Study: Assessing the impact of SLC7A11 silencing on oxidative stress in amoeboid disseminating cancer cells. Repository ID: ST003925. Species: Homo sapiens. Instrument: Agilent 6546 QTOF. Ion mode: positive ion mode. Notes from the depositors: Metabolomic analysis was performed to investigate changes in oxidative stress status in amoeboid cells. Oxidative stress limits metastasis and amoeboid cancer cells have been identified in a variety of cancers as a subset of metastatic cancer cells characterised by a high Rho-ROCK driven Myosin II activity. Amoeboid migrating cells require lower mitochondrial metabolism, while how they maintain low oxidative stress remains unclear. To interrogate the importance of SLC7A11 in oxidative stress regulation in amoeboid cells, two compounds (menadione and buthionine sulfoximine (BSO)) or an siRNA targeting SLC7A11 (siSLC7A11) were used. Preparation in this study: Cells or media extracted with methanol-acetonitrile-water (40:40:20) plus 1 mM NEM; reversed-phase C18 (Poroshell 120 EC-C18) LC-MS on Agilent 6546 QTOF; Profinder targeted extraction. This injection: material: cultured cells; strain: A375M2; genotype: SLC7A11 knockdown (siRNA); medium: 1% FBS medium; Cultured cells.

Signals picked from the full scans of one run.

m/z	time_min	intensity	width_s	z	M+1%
453.206	9.55	5.7e3	4	-	-
320.119	9.57	2.3e4	6	1	15
756.118	9.57	1.7e4	15	1	43
558.150	9.57	9.3e3	6	-	-
317.542	9.57	7.9e3	14	-	-
954.068	9.57	7.8e3	15	1	49
298.138	9.57	7.4e3	7	-	-
202.052	9.57	6.1e3	8	-	-
297.086	9.59	2.3e4	6	-	-
133.031	9.59	2.2e4	6	-	-
227.101	9.59	1.5e4	6	-	-
1159.317	9.59	6.7e3	8	-	-
110.059	9.59	5.8e3	12	-	-
246.168	9.60	2.9e4	6	1	14
255.096	9.60	2.5e4	12	1	16
986.001	9.60	1.1e4	14	-	-
618.112	9.60	8.3e3	15	1	28
748.359	9.60	8.0e3	10	1	63
800.091	9.60	6.9e3	16	1	64
1330.266	9.60	5.8e3	9	1	54
1145.993	9.60	5.8e3	17	-	-
567.361	9.60	5.6e3	4	-	-
212.036	9.62	1.8e4	13	-	-
340.257	9.62	1.5e4	6	1	23
810.038	9.62	1.2e4	14	1	32
358.104	9.62	9.1e3	12	-	-
169.096	9.62	8.8e3	8	-	-
130.049	9.62	6.9e3	11	-	-
272.184	9.62	6.7e3	5	-	-
992.014	9.62	6.6e3	17	1	40
197.988	9.62	6.1e3	15	-	-
342.164	9.62	5.8e3	5	-	-
582.213	9.62	5.4e3	8	-	-
284.571	9.62	5.4e3	12	-	-
209.091	9.64	2.5e4	12	-	-
948.055	9.64	2.3e4	14	1	31
261.088	9.64	2.1e4	8	1	15
778.107	9.64	1.8e4	16	1	34
128.070	9.64	1.2e4	13	-	-
1153.305	9.64	1.2e4	10	1	52
290.580	9.64	1.2e4	13	-	-
275.566	9.64	1.1e4	14	2	30
113.005	9.64	9.6e3	11	-	-
1329.265	9.64	8.4e3	11	1	61
311.064	9.64	8.2e3	7	-	-
364.145	9.64	8.1e3	4	-	-
540.171	9.64	8.0e3	11	-	-
800.087	9.64	7.8e3	17	1	57
250.178	9.64	7.4e3	6	-	-
1159.322	9.64	6.7e3	5	1	55
410.097	9.64	6.7e3	10	-	-
523.143	9.64	6.4e3	8	-	-
438.092	9.64	6.2e3	9	-	-
262.576	9.64	5.9e3	6	-	-
1351.242	9.64	5.4e3	11	1	61
669.486	9.65	2.5e4	5	1	40
794.072	9.65	2.0e4	15	1	31
277.078	9.65	1.4e4	6	-	-
416.109	9.65	1.3e4	13	-	-
932.085	9.65	1.0e4	14	1	28
311.155	9.65	9.9e3	8	-	-
293.109	9.65	5.7e3	4	-	-
397.534	9.65	5.5e3	15	-	-
474.193	9.67	2.9e4	5	1	26
405.523	9.67	1.3e4	16	2	38
299.569	9.67	7.8e3	13	2	49
341.076	9.67	7.4e3	7	-	-
386.550	9.67	6.8e3	13	-	-
480.278	9.67	5.9e3	4	-	-
147.090	9.69	1.5e4	6	-	-
266.137	9.69	9.0e3	4	-	-
624.128	9.69	7.3e3	16	-	-
816.051	9.69	6.9e3	16	1	37
451.211	9.70	1.4e4	6	1	31
283.071	9.70	1.3e4	6	-	-
569.220	9.70	1.1e4	5	-	-
171.111	9.72	7.3e3	7	-	-
699.407	9.72	5.6e3	5	-	-
118.122	9.74	6.9e3	5	-	-
116.940	9.75	2.9e4	138	-	-
429.141	9.75	1.9e4	9	1	24
251.100	9.75	1.4e4	10	1	21
196.916	9.75	1.4e4	27	-	-
476.303	9.75	1.1e4	5	-	-
326.115	9.77	9.5e3	10	1	26
102.090	9.77	6.1e3	8	-	-
110.008	9.77	5.8e3	47	-	-
396.889	9.77	5.8e3	9	-	-
626.764	9.77	5.7e3	9	-	-
213.072	9.79	7.4e3	9	-	-
264.130	9.80	7.5e3	6	-	-
176.979	9.80	5.8e3	56	-	-
246.933	9.82	1.2e4	95	-	-
212.088	9.82	1.1e4	6	-	-
215.124	9.84	2.5e4	10	1	18
195.111	9.84	1.5e4	7	-	-
565.278	9.84	6.6e3	5	-	-
103.955	9.84	5.4e3	18	-	-
214.926	9.85	1.7e4	35	-	-
298.868	9.85	1.5e4	75	-	-
